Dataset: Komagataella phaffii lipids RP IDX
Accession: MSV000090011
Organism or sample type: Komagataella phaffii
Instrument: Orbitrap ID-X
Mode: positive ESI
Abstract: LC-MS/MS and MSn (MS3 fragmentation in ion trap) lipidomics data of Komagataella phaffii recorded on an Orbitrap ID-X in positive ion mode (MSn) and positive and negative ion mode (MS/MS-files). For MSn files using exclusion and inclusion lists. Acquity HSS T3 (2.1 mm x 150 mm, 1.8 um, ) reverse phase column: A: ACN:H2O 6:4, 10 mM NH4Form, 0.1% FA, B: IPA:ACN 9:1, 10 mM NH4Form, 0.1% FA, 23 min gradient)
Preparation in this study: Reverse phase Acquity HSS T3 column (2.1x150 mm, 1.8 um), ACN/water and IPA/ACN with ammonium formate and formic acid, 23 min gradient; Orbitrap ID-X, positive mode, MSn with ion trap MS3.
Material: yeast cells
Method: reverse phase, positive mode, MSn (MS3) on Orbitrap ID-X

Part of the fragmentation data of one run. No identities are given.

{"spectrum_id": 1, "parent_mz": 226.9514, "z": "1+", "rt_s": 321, "m_z": [90.975, 84.962, 158.949, 126.041, 148.990, 181.180, 145.033, 143.976, 102.944, 209.156], "rel_int": [100, 28, 27, 15, 9, 7, 6, 5, 5, 4]}

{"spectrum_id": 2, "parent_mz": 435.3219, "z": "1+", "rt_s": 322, "m_z": [149.022, 167.011, 71.018, 279.212, 391.099, 419.260, 89.047, 395.294, 133.132, 165.889], "rel_int": [100, 29, 14, 4, 3, 3, 2, 1, 1, 1]}

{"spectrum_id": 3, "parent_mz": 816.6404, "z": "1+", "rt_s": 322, "m_z": [184.058, 133.003, 88.975, 799.708, 221.266, 385.313, 158.914, 177.023, 451.063, 107.094], "rel_int": [100, 54, 28, 25, 14, 13, 12, 11, 9, 8]}

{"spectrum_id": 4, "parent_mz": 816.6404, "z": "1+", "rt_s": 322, "m_z": [799.610, 798.581, 782.681, 680.854, 770.557, 385.340, 341.368, 748.672, 566.935, 397.135], "rel_int": [100, 39, 15, 12, 7, 7, 6, 5, 4, 3]}

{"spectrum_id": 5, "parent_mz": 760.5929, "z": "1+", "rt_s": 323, "m_z": [743.535, 133.123, 504.922, 301.058, 617.448, 362.775, 420.931, 177.039, 417.277, 353.026], "rel_int": [100, 58, 58, 40, 34, 34, 31, 23, 23, 22]}

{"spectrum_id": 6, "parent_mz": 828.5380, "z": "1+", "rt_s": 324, "m_z": [683.479, 685.552, 725.583, 561.400, 643.403, 674.504, 782.634, 645.497, 672.358, 682.406], "rel_int": [100, 88, 54, 20, 18, 16, 15, 15, 13, 10]}

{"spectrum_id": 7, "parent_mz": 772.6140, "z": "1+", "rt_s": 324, "m_z": [755.659, 89.067, 133.039, 177.138, 589.434, 297.291, 341.276, 567.451, 131.080, 713.556], "rel_int": [100, 70, 65, 29, 20, 19, 13, 12, 11, 10]}

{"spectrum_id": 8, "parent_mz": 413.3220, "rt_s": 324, "m_z": [301.151, 188.985, 171.043, 301.683, 302.219, 190.016], "rel_int": [100, 62, 35, 22, 9, 4]}

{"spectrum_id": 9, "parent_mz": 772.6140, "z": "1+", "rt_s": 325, "m_z": [755.690, 713.463, 589.450, 341.375, 385.257, 503.306, 711.569, 667.601, 309.180, 265.184], "rel_int": [100, 49, 24, 8, 7, 5, 5, 4, 3, 2]}

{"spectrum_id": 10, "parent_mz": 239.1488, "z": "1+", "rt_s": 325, "m_z": [89.040, 133.111, 221.194, 151.194, 137.104, 194.955, 124.854, 104.881, 193.078], "rel_int": [100, 31, 17, 9, 8, 5, 4, 3, 3]}

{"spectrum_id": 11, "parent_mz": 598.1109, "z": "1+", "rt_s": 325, "m_z": [563.037, 358.998, 223.003, 357.037, 473.962, 475.116, 341.029, 89.972, 549.101, 581.749], "rel_int": [100, 54, 30, 12, 11, 11, 9, 7, 7, 7]}

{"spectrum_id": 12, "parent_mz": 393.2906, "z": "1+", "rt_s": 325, "m_z": [195.097, 133.074, 150.969, 88.955, 149.115, 149.911, 302.050, 98.952, 376.125, 170.084], "rel_int": [100, 39, 23, 19, 15, 10, 10, 9, 9, 8]}

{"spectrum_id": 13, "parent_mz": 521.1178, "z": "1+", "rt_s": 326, "m_z": [223.063, 299.062, 281.051, 147.106, 147.114, 297.081, 147.120, 225.043, 147.100, 503.109], "rel_int": [100, 49, 18, 8, 8, 7, 5, 4, 4, 3]}

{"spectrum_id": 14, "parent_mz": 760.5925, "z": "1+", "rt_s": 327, "m_z": [743.559, 617.603, 417.233, 89.085, 133.050, 177.164, 335.069, 617.237, 744.004, 340.926], "rel_int": [100, 51, 51, 51, 47, 44, 34, 33, 31, 25]}

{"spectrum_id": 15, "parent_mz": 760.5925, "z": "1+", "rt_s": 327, "m_z": [617.460, 743.598, 417.295, 491.251, 505.224, 283.071, 692.817, 281.005, 291.184, 744.621], "rel_int": [100, 84, 10, 7, 6, 6, 5, 5, 5, 4]}

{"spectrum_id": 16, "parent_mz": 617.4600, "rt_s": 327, "m_z": [89.011, 132.986, 85.018, 121.063, 291.198, 190.958, 134.939, 245.241, 247.874, 610.281], "rel_int": [100, 39, 18, 16, 14, 13, 13, 12, 9, 9]}

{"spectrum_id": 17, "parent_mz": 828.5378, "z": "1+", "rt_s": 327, "m_z": [184.041, 683.341, 749.344, 685.594, 630.237, 628.497, 521.628, 350.286, 335.171, 434.092], "rel_int": [100, 32, 11, 9, 9, 7, 6, 6, 6, 5]}

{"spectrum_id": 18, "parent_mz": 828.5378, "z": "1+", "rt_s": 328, "m_z": [683.457, 685.525, 645.415, 643.402, 725.544, 782.457, 692.845, 683.963, 674.382, 682.461], "rel_int": [100, 88, 27, 19, 19, 14, 13, 12, 12, 11]}

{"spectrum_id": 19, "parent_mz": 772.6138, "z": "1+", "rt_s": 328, "m_z": [755.630, 133.074, 88.993, 183.992, 177.200, 713.387, 221.127, 503.254, 364.700, 567.637], "rel_int": [100, 78, 71, 32, 29, 28, 26, 25, 14, 14]}

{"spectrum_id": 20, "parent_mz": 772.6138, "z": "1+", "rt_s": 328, "m_z": [755.685, 713.497, 589.445, 503.350, 385.393, 341.312, 711.639, 353.169, 667.729, 754.665], "rel_int": [100, 34, 14, 8, 6, 6, 5, 5, 4, 3]}

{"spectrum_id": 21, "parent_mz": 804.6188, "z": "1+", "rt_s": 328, "m_z": [787.596, 133.106, 661.624, 417.315, 89.052, 414.235, 413.296, 511.759, 177.058, 247.901], "rel_int": [100, 88, 81, 35, 29, 28, 26, 25, 23, 22]}

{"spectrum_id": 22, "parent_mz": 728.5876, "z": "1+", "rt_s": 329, "m_z": [88.963, 133.058, 711.558, 97.019, 87.116, 131.031, 371.275, 300.828, 307.087, 341.409], "rel_int": [100, 49, 37, 17, 9, 9, 9, 9, 9, 8]}

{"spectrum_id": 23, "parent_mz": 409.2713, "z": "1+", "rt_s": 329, "m_z": [251.130, 88.895, 225.943, 362.963, 118.114, 123.923, 98.134, 226.775, 340.954, 299.970], "rel_int": [100, 68, 60, 39, 32, 31, 27, 27, 25, 25]}

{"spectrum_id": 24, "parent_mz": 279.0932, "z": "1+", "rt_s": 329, "m_z": [149.016, 223.068, 250.932, 194.934, 218.939, 166.952, 80.947, 221.025, 56.940, 201.153], "rel_int": [100, 34, 32, 15, 11, 9, 5, 5, 5, 5]}

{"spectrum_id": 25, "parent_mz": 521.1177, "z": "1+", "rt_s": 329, "m_z": [223.064, 299.062, 281.051, 297.083, 147.105, 147.112, 147.098, 225.043, 147.119, 503.109], "rel_int": [100, 56, 19, 6, 6, 5, 4, 3, 3, 3]}

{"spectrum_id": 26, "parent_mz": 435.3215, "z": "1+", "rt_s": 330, "m_z": [278.119, 249.157, 294.182, 419.266, 206.179, 248.274, 150.109, 80.926, 178.141, 192.121], "rel_int": [100, 68, 36, 30, 27, 19, 16, 14, 14, 14]}

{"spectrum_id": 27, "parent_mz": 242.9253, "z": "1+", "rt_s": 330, "m_z": [224.992, 201.146, 106.131, 142.038, 154.950, 106.986, 136.031, 159.991, 92.910, 131.005], "rel_int": [100, 81, 70, 66, 64, 56, 55, 49, 48, 46]}

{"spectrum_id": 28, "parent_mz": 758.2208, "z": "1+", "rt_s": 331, "m_z": [503.137, 281.026, 429.079, 341.020, 414.913, 621.767, 741.530, 690.589, 429.716, 355.015], "rel_int": [100, 89, 66, 47, 23, 20, 14, 14, 14, 12]}

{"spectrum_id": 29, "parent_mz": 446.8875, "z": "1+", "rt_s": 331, "m_z": [174.936, 242.807, 106.950, 90.932, 243.263, 227.044, 359.059, 83.029, 133.881, 325.859], "rel_int": [100, 78, 63, 45, 33, 30, 21, 14, 14, 14]}

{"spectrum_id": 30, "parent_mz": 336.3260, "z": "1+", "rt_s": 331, "m_z": [151.082, 301.375, 319.265, 97.128, 200.919, 268.747, 109.062, 83.087, 164.803, 84.073], "rel_int": [100, 51, 49, 14, 13, 13, 12, 9, 8, 8]}

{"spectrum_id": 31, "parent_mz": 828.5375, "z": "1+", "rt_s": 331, "m_z": [685.484, 643.536, 683.547, 645.624, 671.375, 692.738, 671.992, 782.796, 673.464, 674.494], "rel_int": [100, 48, 45, 24, 16, 15, 12, 12, 12, 11]}

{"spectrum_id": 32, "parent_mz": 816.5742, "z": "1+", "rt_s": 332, "m_z": [798.627, 782.608, 799.567, 770.702, 780.513, 680.707, 748.808, 716.653, 783.023, 783.798], "rel_int": [100, 50, 15, 8, 7, 6, 5, 5, 3, 3]}

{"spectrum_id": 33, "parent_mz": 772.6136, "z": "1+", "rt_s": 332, "m_z": [772.625, 133.017, 183.943, 714.816, 755.774, 501.741, 449.066, 433.443, 589.732, 295.052], "rel_int": [100, 23, 22, 22, 15, 15, 11, 11, 9, 9]}

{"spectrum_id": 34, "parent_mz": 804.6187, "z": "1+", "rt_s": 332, "m_z": [104.873, 133.123, 787.475, 89.112, 485.289, 289.074, 661.315, 323.208, 147.069, 385.323], "rel_int": [100, 80, 78, 67, 59, 44, 39, 37, 34, 27]}

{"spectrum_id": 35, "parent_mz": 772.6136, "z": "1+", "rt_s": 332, "m_z": [713.452, 755.816, 755.470, 589.405, 704.685, 385.332, 503.520, 636.833, 567.429, 384.732], "rel_int": [100, 90, 82, 37, 20, 7, 7, 6, 6, 5]}

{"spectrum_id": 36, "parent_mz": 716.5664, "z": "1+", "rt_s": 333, "m_z": [133.118, 573.492, 699.732, 89.041, 291.075, 417.375, 273.234, 221.164, 237.156, 283.242], "rel_int": [100, 77, 74, 25, 23, 18, 15, 15, 12, 11]}

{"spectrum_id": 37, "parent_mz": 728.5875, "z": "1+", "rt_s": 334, "m_z": [711.548, 89.052, 133.057, 177.221, 385.313, 221.111, 712.001, 623.448, 712.355, 97.068], "rel_int": [100, 85, 80, 37, 24, 17, 14, 13, 12, 10]}

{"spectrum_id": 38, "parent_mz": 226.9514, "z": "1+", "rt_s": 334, "m_z": [158.906, 90.975, 209.128, 210.201, 164.989, 157.041, 169.051, 191.100, 199.025], "rel_int": [100, 14, 10, 3, 3, 1, 1, 1, 1]}

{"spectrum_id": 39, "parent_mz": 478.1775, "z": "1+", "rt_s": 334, "m_z": [355.061, 371.097, 297.067, 299.079, 223.076, 221.127, 281.047, 285.023, 311.231, 72.974], "rel_int": [100, 63, 37, 30, 25, 22, 19, 18, 9, 8]}

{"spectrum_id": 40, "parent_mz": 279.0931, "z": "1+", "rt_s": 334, "m_z": [149.021, 251.086, 223.137, 195.066, 219.131, 87.122, 222.820, 220.105, 233.199, 221.263], "rel_int": [100, 60, 59, 42, 37, 20, 17, 13, 13, 12]}

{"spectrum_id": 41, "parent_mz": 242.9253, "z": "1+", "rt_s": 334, "m_z": [106.994, 178.016, 226.281, 160.058, 189.132, 133.149, 102.027, 156.934, 179.089, 167.119], "rel_int": [100, 71, 57, 44, 42, 38, 31, 30, 26, 25]}

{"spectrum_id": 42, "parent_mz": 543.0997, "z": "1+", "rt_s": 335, "m_z": [297.712, 176.991, 225.234, 299.853, 482.977, 89.120, 337.140, 496.759, 474.655, 227.955], "rel_int": [100, 98, 90, 74, 74, 65, 62, 60, 58, 55]}

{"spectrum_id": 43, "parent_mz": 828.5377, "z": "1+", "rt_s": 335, "m_z": [685.502, 645.484, 643.505, 671.470, 692.757, 672.514, 673.424, 760.711, 674.416, 561.351], "rel_int": [100, 53, 42, 27, 21, 21, 18, 13, 12, 11]}

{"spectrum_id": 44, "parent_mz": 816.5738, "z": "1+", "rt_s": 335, "m_z": [184.019, 782.715, 798.610, 783.608, 798.957, 125.038, 487.263, 622.046, 185.139, 467.201], "rel_int": [100, 11, 10, 6, 5, 4, 4, 3, 3, 3]}

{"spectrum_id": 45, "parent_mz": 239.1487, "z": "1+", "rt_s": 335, "m_z": [89.084, 119.134, 220.931, 148.891, 57.959, 175.117, 106.080, 122.938, 110.019, 196.922], "rel_int": [100, 18, 17, 15, 13, 11, 11, 10, 6, 6]}

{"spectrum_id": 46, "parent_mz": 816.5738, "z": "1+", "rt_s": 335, "m_z": [798.595, 782.655, 799.551, 780.572, 770.836, 783.039, 748.400, 612.933, 783.350, 686.806], "rel_int": [100, 31, 11, 7, 2, 2, 2, 2, 2, 2]}

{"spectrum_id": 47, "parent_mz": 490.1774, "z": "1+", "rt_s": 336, "m_z": [355.057, 223.099, 371.105, 299.069, 297.110, 281.104, 285.052, 373.246, 224.972, 320.901], "rel_int": [100, 91, 69, 43, 30, 21, 20, 11, 10, 8]}

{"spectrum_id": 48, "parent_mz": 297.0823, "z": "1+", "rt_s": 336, "m_z": [281.025, 283.121, 264.899, 95.073, 237.095, 181.068, 130.986, 194.895], "rel_int": [100, 16, 13, 12, 5, 4, 4, 3]}

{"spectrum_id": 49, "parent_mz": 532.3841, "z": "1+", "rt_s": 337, "m_z": [515.327, 89.002, 403.125, 177.049, 133.026, 277.257, 403.456, 209.157, 211.143, 517.017], "rel_int": [100, 45, 44, 37, 34, 16, 15, 14, 13, 12]}

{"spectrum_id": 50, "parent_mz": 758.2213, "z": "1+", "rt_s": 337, "m_z": [281.010, 341.033, 429.050, 503.106, 740.598, 589.524, 265.009, 355.088, 672.760, 415.095], "rel_int": [100, 37, 36, 35, 18, 17, 15, 13, 10, 10]}

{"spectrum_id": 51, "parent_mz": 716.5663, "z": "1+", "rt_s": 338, "m_z": [699.514, 573.430, 133.114, 417.490, 529.239, 447.376, 225.019, 357.042, 670.199, 105.075], "rel_int": [100, 70, 56, 17, 15, 14, 13, 8, 8, 7]}

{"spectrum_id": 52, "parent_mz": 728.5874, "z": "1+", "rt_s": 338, "m_z": [133.016, 711.512, 341.272, 177.088, 371.049, 111.044, 712.081, 725.993, 253.072, 385.183], "rel_int": [100, 75, 23, 14, 11, 10, 9, 8, 7, 7]}

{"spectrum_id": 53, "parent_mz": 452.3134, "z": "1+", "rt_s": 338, "m_z": [239.078, 133.127, 88.985, 435.527, 265.266, 163.201, 145.099, 254.940, 421.711, 249.135], "rel_int": [100, 27, 21, 15, 15, 11, 10, 10, 8, 7]}

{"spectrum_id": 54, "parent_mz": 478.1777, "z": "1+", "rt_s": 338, "m_z": [355.013, 371.063, 297.082, 223.106, 298.949, 281.022, 221.134, 284.991, 73.026, 238.928], "rel_int": [100, 69, 36, 35, 34, 29, 19, 13, 7, 6]}

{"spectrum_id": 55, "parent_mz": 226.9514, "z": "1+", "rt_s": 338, "m_z": [91.059, 84.997, 121.087, 125.879, 159.096, 163.131, 199.211, 83.101, 139.049, 191.057], "rel_int": [100, 20, 11, 6, 5, 5, 2, 1, 1, 1]}

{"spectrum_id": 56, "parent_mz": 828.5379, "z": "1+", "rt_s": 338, "m_z": [685.492, 643.451, 645.465, 672.379, 671.391, 673.475, 760.764, 725.585, 760.353, 692.376], "rel_int": [100, 75, 74, 57, 35, 30, 18, 17, 16, 14]}

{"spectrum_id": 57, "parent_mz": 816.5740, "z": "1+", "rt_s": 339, "m_z": [798.655, 782.657, 780.598, 799.550, 799.918, 554.914, 748.542, 680.872, 716.359, 782.077], "rel_int": [100, 49, 11, 7, 4, 3, 3, 3, 2, 2]}

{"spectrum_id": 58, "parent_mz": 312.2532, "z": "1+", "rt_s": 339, "m_z": [183.060, 121.028, 165.005, 107.936, 185.199, 252.143, 96.902, 223.102, 227.097, 98.983], "rel_int": [100, 15, 13, 7, 5, 4, 4, 3, 3, 3]}

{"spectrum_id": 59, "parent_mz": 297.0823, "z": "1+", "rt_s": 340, "m_z": [281.020, 282.986, 264.923, 90.948, 196.001, 228.907, 202.242, 279.064, 221.256, 203.190], "rel_int": [100, 22, 16, 5, 5, 4, 4, 4, 4, 3]}

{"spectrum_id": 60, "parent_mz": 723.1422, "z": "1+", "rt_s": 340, "m_z": [651.712, 405.289, 397.089, 450.542, 587.812, 178.143, 392.756], "rel_int": [100, 68, 54, 53, 49, 48, 42]}

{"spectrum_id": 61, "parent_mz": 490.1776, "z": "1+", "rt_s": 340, "m_z": [355.093, 298.940, 223.009, 297.157, 371.043, 372.029, 225.237, 474.284, 285.004, 280.985], "rel_int": [100, 56, 29, 27, 21, 18, 15, 13, 13, 12]}

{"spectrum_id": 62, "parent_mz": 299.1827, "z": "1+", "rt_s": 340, "m_z": [283.071, 280.848, 81.009, 282.132, 163.085, 209.199, 187.025, 215.987, 269.049, 285.146], "rel_int": [100, 21, 20, 18, 15, 15, 14, 14, 13, 12]}

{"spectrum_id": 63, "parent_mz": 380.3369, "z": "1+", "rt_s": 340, "m_z": [195.107, 89.050, 363.215, 133.075, 106.936, 71.015, 177.103, 338.301, 122.990, 158.970], "rel_int": [100, 32, 27, 12, 9, 7, 7, 7, 6, 5]}

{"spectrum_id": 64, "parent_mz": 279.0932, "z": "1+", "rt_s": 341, "m_z": [149.028, 223.081, 219.158, 195.116, 251.039, 260.772, 164.928, 211.239, 201.094, 119.018], "rel_int": [100, 99, 88, 24, 20, 18, 17, 15, 15, 14]}

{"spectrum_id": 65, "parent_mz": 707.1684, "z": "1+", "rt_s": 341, "m_z": [357.078, 358.049, 360.834, 434.128, 223.954, 433.004, 360.131, 356.124, 430.988, 374.050], "rel_int": [100, 67, 65, 63, 59, 57, 42, 41, 40, 37]}

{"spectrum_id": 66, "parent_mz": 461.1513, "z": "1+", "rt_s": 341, "m_z": [355.020, 285.007, 299.044, 371.027, 280.954, 297.128, 220.961, 73.052, 91.029, 223.001], "rel_int": [100, 35, 33, 26, 16, 16, 13, 12, 8, 7]}

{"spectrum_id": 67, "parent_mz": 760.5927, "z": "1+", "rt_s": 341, "m_z": [617.426, 133.132, 743.482, 89.014, 291.292, 371.458, 317.271, 177.057, 417.298, 646.643], "rel_int": [100, 84, 80, 56, 48, 45, 41, 40, 38, 29]}

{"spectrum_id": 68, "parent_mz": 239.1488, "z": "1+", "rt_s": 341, "m_z": [89.027, 133.125, 221.072, 151.076, 179.103, 162.206, 181.080, 69.011, 166.190, 177.070], "rel_int": [100, 36, 33, 7, 6, 6, 6, 6, 6, 5]}

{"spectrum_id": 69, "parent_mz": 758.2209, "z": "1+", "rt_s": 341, "m_z": [503.203, 355.117, 414.977, 299.228, 298.922, 281.001, 221.087, 428.998, 359.106, 225.091], "rel_int": [100, 72, 66, 64, 59, 57, 47, 40, 39, 39]}

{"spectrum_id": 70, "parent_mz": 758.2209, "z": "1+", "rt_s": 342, "m_z": [280.983, 503.094, 429.116, 340.988, 414.977, 355.169, 589.380, 740.719, 589.823, 265.116], "rel_int": [100, 85, 47, 42, 38, 21, 17, 14, 13, 13]}

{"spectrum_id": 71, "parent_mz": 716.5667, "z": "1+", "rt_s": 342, "m_z": [573.404, 699.524, 133.118, 177.024, 89.114, 355.067, 417.179, 447.195, 291.356, 419.268], "rel_int": [100, 43, 29, 19, 19, 17, 15, 15, 14, 13]}

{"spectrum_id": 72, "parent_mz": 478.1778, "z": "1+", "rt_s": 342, "m_z": [355.120, 371.053, 299.036, 223.082, 297.118, 281.013, 285.029, 221.072, 239.046, 72.975], "rel_int": [100, 70, 39, 34, 32, 22, 21, 17, 7, 5]}

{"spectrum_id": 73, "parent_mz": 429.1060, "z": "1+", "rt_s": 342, "m_z": [73.039, 341.025, 148.972, 325.009, 146.995, 358.842, 225.026, 207.011, 91.062, 341.858], "rel_int": [100, 59, 41, 40, 22, 19, 9, 7, 6, 4]}

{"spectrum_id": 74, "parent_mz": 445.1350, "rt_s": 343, "m_z": [73.044, 148.998, 341.019, 324.985, 147.031, 225.042, 207.070, 358.937, 359.363, 221.047], "rel_int": [100, 49, 47, 37, 25, 17, 12, 9, 4, 3]}

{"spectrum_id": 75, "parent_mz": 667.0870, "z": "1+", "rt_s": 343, "m_z": [341.022, 148.962, 221.063, 284.965, 358.917, 325.138, 224.992, 281.037, 147.048, 324.825], "rel_int": [100, 40, 39, 28, 27, 21, 19, 19, 18, 16]}

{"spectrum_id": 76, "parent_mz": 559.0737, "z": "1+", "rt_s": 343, "m_z": [514.289, 158.938, 297.295, 313.024, 381.219, 218.949], "rel_int": [100, 93, 83, 39, 36, 31]}

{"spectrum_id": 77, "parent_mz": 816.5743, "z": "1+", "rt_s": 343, "m_z": [184.046, 798.575, 782.713, 434.312, 263.049, 728.640, 121.045, 450.246, 130.979, 783.437], "rel_int": [100, 12, 12, 6, 4, 4, 3, 3, 3, 3]}

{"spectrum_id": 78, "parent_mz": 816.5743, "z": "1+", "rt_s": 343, "m_z": [798.681, 782.688, 799.566, 780.589, 748.640, 798.174, 770.472, 680.515, 749.027, 716.448], "rel_int": [100, 51, 13, 10, 6, 6, 5, 5, 4, 4]}

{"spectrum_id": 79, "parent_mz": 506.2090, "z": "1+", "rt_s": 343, "m_z": [289.008, 266.847, 429.226, 232.779, 497.961, 96.903, 302.147, 316.955, 313.261, 216.198], "rel_int": [100, 89, 73, 62, 61, 43, 42, 41, 38, 34]}

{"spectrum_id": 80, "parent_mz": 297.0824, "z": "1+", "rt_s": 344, "m_z": [281.055, 283.027, 265.142, 279.102, 213.101, 86.998, 255.023, 264.794, 91.043, 83.014], "rel_int": [100, 28, 11, 10, 8, 7, 6, 6, 5, 5]}

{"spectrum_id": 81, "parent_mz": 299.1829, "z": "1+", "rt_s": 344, "m_z": [283.161, 201.022, 271.078, 192.854, 190.231, 174.941, 214.985, 132.932, 237.908, 282.792], "rel_int": [100, 15, 14, 13, 12, 12, 12, 11, 11, 10]}

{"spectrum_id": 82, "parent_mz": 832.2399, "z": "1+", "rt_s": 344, "m_z": [354.934, 221.070, 355.283, 285.074, 356.126, 298.888, 288.756, 415.066, 226.820, 225.045], "rel_int": [100, 46, 33, 26, 24, 17, 16, 15, 14, 13]}

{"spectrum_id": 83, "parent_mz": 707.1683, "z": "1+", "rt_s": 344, "m_z": [359.037, 225.012, 372.998, 433.125, 357.012, 361.891, 432.177, 358.063, 299.948, 374.191], "rel_int": [100, 47, 45, 41, 39, 35, 35, 35, 32, 27]}

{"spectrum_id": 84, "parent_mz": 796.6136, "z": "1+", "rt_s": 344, "m_z": [227.202, 563.028, 660.736, 737.413, 228.000, 564.778, 441.503, 125.069], "rel_int": [100, 7, 6, 6, 5, 5, 5, 4]}

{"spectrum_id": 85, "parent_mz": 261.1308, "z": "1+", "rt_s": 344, "m_z": [243.181, 200.932, 220.199, 107.065, 192.892, 231.878, 162.074, 155.096, 183.002, 184.884], "rel_int": [100, 69, 42, 30, 30, 28, 27, 27, 19, 14]}

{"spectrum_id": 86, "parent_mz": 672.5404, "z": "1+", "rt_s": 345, "m_z": [529.337, 133.147, 291.099, 655.556, 177.027, 417.301, 531.325, 89.076, 529.657, 297.119], "rel_int": [100, 75, 62, 57, 29, 27, 26, 25, 20, 18]}

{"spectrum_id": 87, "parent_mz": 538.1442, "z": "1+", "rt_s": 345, "m_z": [223.065, 299.062, 281.051, 297.067, 224.999, 503.002, 521.244, 283.094, 414.963, 503.430], "rel_int": [100, 53, 37, 19, 11, 3, 2, 2, 2, 2]}

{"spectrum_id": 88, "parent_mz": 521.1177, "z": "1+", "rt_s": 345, "m_z": [223.107, 281.060, 298.852, 299.178, 338.885, 486.316, 223.993, 297.101, 464.703, 282.877], "rel_int": [100, 63, 34, 29, 7, 7, 7, 5, 4, 4]}

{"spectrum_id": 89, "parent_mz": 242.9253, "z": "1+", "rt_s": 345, "m_z": [106.916, 178.092, 215.117, 197.247, 225.063, 143.027, 123.076, 226.160, 201.040, 183.030], "rel_int": [100, 24, 24, 22, 22, 18, 16, 15, 14, 13]}

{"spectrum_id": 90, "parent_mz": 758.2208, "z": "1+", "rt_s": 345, "m_z": [281.076, 503.090, 429.053, 341.072, 415.086, 740.642, 355.163, 265.123, 608.615, 221.062], "rel_int": [100, 93, 44, 40, 26, 22, 18, 11, 11, 10]}

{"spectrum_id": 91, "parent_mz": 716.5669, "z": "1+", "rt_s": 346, "m_z": [716.571, 573.464, 699.577, 88.972, 355.129, 132.974, 291.218, 573.977, 700.047, 149.147], "rel_int": [100, 83, 53, 32, 19, 18, 17, 12, 12, 12]}

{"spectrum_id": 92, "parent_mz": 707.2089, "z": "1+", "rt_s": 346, "m_z": [707.199, 358.078, 358.967, 357.106, 433.146, 373.059, 431.062, 283.939, 434.241, 300.109], "rel_int": [100, 36, 23, 22, 16, 15, 13, 10, 10, 9]}

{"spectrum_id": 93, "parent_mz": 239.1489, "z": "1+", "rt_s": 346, "m_z": [89.042, 133.086, 176.907, 221.213, 180.861, 197.087, 66.987, 122.978, 81.080, 207.092], "rel_int": [100, 46, 14, 14, 6, 5, 5, 5, 5, 4]}

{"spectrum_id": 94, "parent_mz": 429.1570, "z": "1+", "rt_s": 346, "m_z": [73.066, 341.049, 149.037, 324.981, 147.075, 359.010, 225.076, 207.007, 91.013, 341.946], "rel_int": [100, 69, 57, 32, 30, 20, 10, 9, 7, 3]}

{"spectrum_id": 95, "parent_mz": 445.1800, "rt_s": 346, "m_z": [73.005, 341.088, 325.007, 149.025, 147.076, 224.968, 358.868, 206.976, 91.087, 281.094], "rel_int": [100, 60, 41, 37, 30, 12, 12, 8, 6, 3]}

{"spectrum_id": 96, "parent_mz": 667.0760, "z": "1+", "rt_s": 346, "m_z": [340.988, 324.935, 221.093, 148.969, 224.919, 147.010, 267.029, 281.028, 284.953, 358.969], "rel_int": [100, 29, 22, 22, 21, 19, 17, 15, 15, 12]}

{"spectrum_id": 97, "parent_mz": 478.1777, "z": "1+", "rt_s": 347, "m_z": [355.112, 371.105, 299.018, 223.100, 280.986, 297.079, 284.993, 221.099, 239.056, 73.007], "rel_int": [100, 61, 35, 35, 29, 29, 22, 17, 11, 6]}

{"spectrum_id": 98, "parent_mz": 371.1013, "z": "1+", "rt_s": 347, "m_z": [285.057, 355.040, 129.091, 73.008, 111.062, 147.064, 91.076, 101.029, 71.040, 259.168], "rel_int": [100, 99, 83, 57, 46, 44, 26, 14, 14, 7]}

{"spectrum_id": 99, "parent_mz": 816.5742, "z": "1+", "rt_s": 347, "m_z": [798.640, 782.607, 780.603, 680.826, 799.106, 748.697, 799.508, 781.517, 783.612, 695.449], "rel_int": [100, 77, 22, 11, 10, 9, 9, 4, 4, 4]}

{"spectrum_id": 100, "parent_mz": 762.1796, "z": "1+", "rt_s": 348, "m_z": [355.216, 475.014, 579.156, 401.078, 431.041, 359.015, 682.280, 299.062, 371.173, 562.361], "rel_int": [100, 44, 30, 28, 26, 25, 24, 21, 20, 18]}

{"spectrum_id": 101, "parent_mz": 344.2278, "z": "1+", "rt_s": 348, "m_z": [327.299, 88.991, 133.105, 241.014, 280.015, 276.035, 263.093, 210.826, 309.245, 177.065], "rel_int": [100, 92, 60, 20, 14, 14, 12, 10, 9, 7]}

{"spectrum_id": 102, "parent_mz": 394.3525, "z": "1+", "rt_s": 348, "m_z": [377.307, 68.965, 237.126, 83.049, 311.327, 195.073, 240.829, 197.073, 251.055, 133.164], "rel_int": [100, 53, 51, 35, 28, 26, 25, 21, 17, 17]}

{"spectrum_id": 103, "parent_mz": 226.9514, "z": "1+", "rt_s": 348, "m_z": [90.892, 84.927, 126.026, 158.958, 173.091, 121.089, 123.121, 148.958, 191.042, 143.908], "rel_int": [100, 13, 8, 8, 4, 3, 2, 2, 2, 2]}

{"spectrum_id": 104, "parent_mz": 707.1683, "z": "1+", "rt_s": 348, "m_z": [374.033, 356.962, 434.081, 431.984, 431.044, 447.999, 225.061, 359.971, 358.000, 449.924], "rel_int": [100, 70, 59, 55, 54, 50, 43, 41, 36, 35]}

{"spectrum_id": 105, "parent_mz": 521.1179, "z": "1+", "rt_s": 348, "m_z": [223.116, 299.056, 281.102, 105.046, 339.046, 316.710, 330.934, 281.819, 100.021, 167.003], "rel_int": [100, 43, 41, 11, 10, 8, 8, 6, 5, 4]}

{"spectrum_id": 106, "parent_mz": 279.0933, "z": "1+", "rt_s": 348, "m_z": [279.096, 251.052, 222.989, 148.935, 219.024, 195.003, 232.946, 164.834, 224.051, 153.086], "rel_int": [100, 14, 14, 13, 6, 5, 4, 3, 2, 1]}

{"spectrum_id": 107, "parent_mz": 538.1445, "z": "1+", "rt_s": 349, "m_z": [223.064, 281.051, 297.082, 299.062, 503.107, 521.116, 283.030, 225.043, 282.051], "rel_int": [100, 46, 16, 13, 9, 3, 2, 1, 1]}

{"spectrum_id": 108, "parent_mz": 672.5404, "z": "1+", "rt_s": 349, "m_z": [529.397, 403.200, 133.066, 291.271, 655.402, 88.979, 177.079, 121.035, 105.080, 655.757], "rel_int": [100, 45, 43, 31, 29, 23, 21, 16, 16, 15]}

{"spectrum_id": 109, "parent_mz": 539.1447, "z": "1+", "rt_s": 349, "m_z": [223.020, 224.066, 299.060, 299.984, 282.040, 281.013, 298.077, 224.988, 296.982, 226.007], "rel_int": [100, 79, 44, 44, 31, 22, 15, 13, 9, 7]}

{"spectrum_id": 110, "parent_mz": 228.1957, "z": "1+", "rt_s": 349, "m_z": [175.125, 151.105, 95.112, 109.113, 193.082, 66.880, 133.166, 212.148, 69.008, 210.924], "rel_int": [100, 100, 89, 83, 78, 76, 68, 68, 55, 44]}

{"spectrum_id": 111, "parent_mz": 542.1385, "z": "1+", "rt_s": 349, "m_z": [225.092, 105.058, 222.974, 133.096, 475.656, 227.775, 223.944, 469.190, 198.868, 467.410], "rel_int": [100, 75, 67, 32, 31, 28, 27, 25, 25, 22]}

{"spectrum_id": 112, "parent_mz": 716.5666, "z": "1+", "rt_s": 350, "m_z": [716.565, 133.146, 291.115, 573.358, 89.085, 699.421, 176.985, 121.146, 273.133, 335.352], "rel_int": [100, 77, 52, 51, 48, 37, 30, 28, 23, 21]}

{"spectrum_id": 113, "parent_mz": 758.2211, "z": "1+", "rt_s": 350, "m_z": [503.134, 280.903, 429.106, 340.999, 414.914, 740.574, 325.033, 621.680, 249.118, 617.493], "rel_int": [100, 96, 87, 43, 26, 18, 17, 15, 14, 12]}

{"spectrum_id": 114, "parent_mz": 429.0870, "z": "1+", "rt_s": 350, "m_z": [72.975, 341.108, 148.997, 325.010, 146.989, 358.857, 91.069, 225.038, 359.159, 207.102], "rel_int": [100, 76, 52, 38, 29, 10, 8, 7, 7, 6]}

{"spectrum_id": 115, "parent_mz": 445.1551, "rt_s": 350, "m_z": [72.991, 341.047, 149.051, 325.082, 147.068, 225.059, 358.950, 207.012, 91.087, 223.062], "rel_int": [100, 48, 40, 35, 24, 21, 16, 10, 7, 5]}

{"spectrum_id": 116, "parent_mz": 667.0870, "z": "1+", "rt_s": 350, "m_z": [340.952, 149.039, 359.017, 285.069, 221.031, 147.047, 324.957, 206.967, 224.910, 281.144], "rel_int": [100, 40, 38, 35, 30, 27, 25, 23, 21, 19]}

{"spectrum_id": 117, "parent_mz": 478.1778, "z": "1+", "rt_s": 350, "m_z": [355.051, 371.148, 297.084, 223.134, 280.976, 299.229, 284.854, 298.858, 301.848, 274.011], "rel_int": [100, 64, 55, 31, 18, 12, 11, 10, 6, 6]}

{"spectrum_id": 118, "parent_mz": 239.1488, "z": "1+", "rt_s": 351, "m_z": [89.048, 133.088, 221.189, 194.125, 73.055, 195.125, 198.215, 118.874, 177.143], "rel_int": [100, 34, 25, 16, 13, 12, 11, 10, 8]}
